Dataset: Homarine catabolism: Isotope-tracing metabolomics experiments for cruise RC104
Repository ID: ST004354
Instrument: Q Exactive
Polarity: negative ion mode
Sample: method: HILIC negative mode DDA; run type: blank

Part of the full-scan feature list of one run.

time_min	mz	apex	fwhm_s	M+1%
13.56	198.955	3.2e4	75	-
13.56	241.895	2.7e4	35	-
13.56	339.870	1.7e4	12	-
13.58	121.028	7.7e4	22	16
13.58	75.993	5.5e4	188	-
13.58	134.981	3.3e4	97	-
13.58	163.024	1.3e4	32	-
13.60	272.924	4.5e4	127	-
13.60	166.956	3.9e4	133	-
13.60	211.917	2.4e4	88	-
13.60	189.954	1.9e4	54	-
13.60	211.066	1.3e4	17	-
13.62	314.881	4.6e4	117	-
13.62	182.955	2.2e4	27	-
13.62	344.851	1.9e4	9	-
13.62	265.910	1.7e4	36	-
13.62	140.045	1.3e4	16	-
13.62	255.900	1.3e4	14	-
13.64	145.051	7.8e4	15	-
13.64	122.035	6.1e4	13	-
13.64	130.040	5.2e4	14	-
13.64	159.067	4.4e4	16	-
13.64	286.888	3.4e4	7	-
13.64	121.039	2.9e4	16	-
13.64	138.940	1.8e4	14	-
13.64	61.036	1.7e4	20	-
13.64	134.071	1.7e4	28	-
13.64	319.874	1.6e4	53	-
13.64	198.078	1.2e4	14	-
13.64	94.912	1.2e4	40	-
13.66	152.985	2.1e4	22	-
13.66	181.013	1.5e4	25	-
13.66	289.897	1.5e4	31	-
13.68	107.024	3.5e4	13	-
13.68	125.034	2.1e4	18	-
13.68	108.055	1.9e4	21	-
13.68	202.073	1.6e4	30	-
13.68	245.913	1.5e4	25	-
13.68	173.082	1.3e4	9	-
13.68	123.019	1.3e4	18	-
